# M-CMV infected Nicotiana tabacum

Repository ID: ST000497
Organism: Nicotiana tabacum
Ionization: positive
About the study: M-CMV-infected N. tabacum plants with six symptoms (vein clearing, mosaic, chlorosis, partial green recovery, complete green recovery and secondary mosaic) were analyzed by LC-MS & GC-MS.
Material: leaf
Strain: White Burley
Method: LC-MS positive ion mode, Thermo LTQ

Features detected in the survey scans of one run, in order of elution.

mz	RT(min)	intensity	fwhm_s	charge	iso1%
189.1	1.46	1.1e4	7	-	-
310.0	1.46	1.0e4	6	-	-
229.2	1.46	1.1e4	6	-	-
159.1	1.47	3.4e4	34	-	-
298.1	1.47	2.3e4	2	-	-
307.0	1.48	5.7e4	2	1	21
410.0	1.48	2.5e4	2	-	-
306.2	1.48	1.4e4	2	-	-
254.1	1.48	1.2e4	3	-	-
263.0	1.48	3.6e4	2	-	-
219.2	1.48	2.5e4	2	-	-
305.1	1.48	2.2e4	6	-	-
216.1	1.48	1.9e4	6	-	-
411.1	1.48	1.4e4	2	-	-
230.2	1.48	1.2e4	5	-	-
435.2	1.48	1.1e4	2	-	-
440.7	1.49	1.6e4	3	-	-
294.1	1.49	1.5e4	5	-	-
259.1	1.49	1.3e4	2	-	-
284.2	1.50	1.3e4	2	-	-
475.5	1.50	1.2e4	2	1	39
85.0	1.50	2.3e4	17	-	-
328.2	1.50	1.6e4	2	-	-
178.1	1.50	1.4e4	9	-	-
100.1	1.50	1.2e4	15	-	-
252.1	1.51	1.6e4	3	-	-
356.4	1.52	2.0e4	2	1	20
421.4	1.52	1.7e4	2	-	-
422.2	1.52	1.2e4	3	-	-
209.2	1.53	2.6e4	8	-	-
296.9	1.53	2.5e4	3	-	-
371.0	1.53	1.9e4	3	-	-
367.5	1.53	1.8e4	3	-	-
501.8	1.53	1.8e4	2	1	17
265.2	1.53	1.7e4	4	-	-
368.2	1.53	1.6e4	2	-	-
457.4	1.53	1.6e4	2	-	-
420.5	1.53	1.5e4	3	-	-
588.8	1.53	1.4e4	4	-	-
592.5	1.53	1.4e4	3	-	-
315.1	1.53	1.1e4	2	-	-
366.6	1.53	1.1e4	4	-	-
340.0	1.53	1.1e4	3	-	-
480.3	1.53	1.1e4	3	-	-
345.9	1.53	1.1e4	4	-	-
167.0	1.53	4.7e4	9	-	-
387.2	1.53	3.2e4	1	1	29
525.0	1.53	2.0e4	3	-	-
218.1	1.53	1.8e4	4	-	-
291.0	1.53	1.6e4	3	-	-
367.1	1.53	1.6e4	2	-	-
857.8	1.53	1.5e4	2	-	-
587.1	1.53	1.4e4	2	-	-
346.3	1.53	1.4e4	3	-	-
536.3	1.53	1.4e4	2	-	-
327.2	1.53	1.3e4	3	-	-
337.3	1.53	1.3e4	2	-	-
660.1	1.53	1.2e4	4	-	-
441.2	1.53	1.2e4	7	-	-
412.2	1.54	3.3e4	2	-	-
263.1	1.54	1.3e4	2	-	-
275.2	1.54	1.1e4	2	-	-
326.6	1.55	1.5e4	4	-	-
154.1	1.55	1.5e4	2	-	-
295.8	1.55	2.8e4	5	-	-
306.1	1.55	2.7e4	2	1	29
229.2	1.55	1.8e4	2	-	-
680.1	1.56	3.9e4	3	1	17
314.1	1.56	1.9e4	2	-	-
252.0	1.57	1.8e4	2	-	-
446.1	1.57	1.8e4	3	-	-
375.2	1.57	1.5e4	2	-	-
251.1	1.57	1.1e4	2	-	-
403.9	1.58	1.4e4	1	-	-
294.2	1.59	1.1e4	2	-	-
259.2	1.59	1.0e4	2	-	-
257.2	1.60	2.7e4	2	-	-
122.0	1.61	3.2e4	3	-	-
189.1	1.61	2.0e4	3	-	-
328.2	1.62	1.9e4	2	-	-
303.5	1.62	1.9e4	11	-	-
233.1	1.62	1.4e4	6	-	-
216.1	1.63	1.8e4	7	-	-
240.2	1.63	1.8e4	2	-	-
440.5	1.63	1.0e4	6	-	-
474.5	1.65	4.7e4	2	1	19
226.1	1.65	2.8e4	2	-	-
82.3	1.65	1.3e4	3	-	-
322.3	1.65	1.1e4	3	-	-
230.1	1.65	1.6e4	2	-	-
252.2	1.65	1.3e4	3	-	-
268.2	1.65	1.0e4	4	-	-
191.1	1.66	1.3e4	6	-	-
275.2	1.68	4.7e4	1	1	21
320.0	1.68	2.5e4	1	1	27
291.3	1.68	1.7e4	2	-	-
224.1	1.68	1.6e4	14	-	-
371.2	1.68	1.2e4	3	-	-
253.3	1.68	1.2e4	3	-	-
156.1	1.68	1.1e4	10	-	-
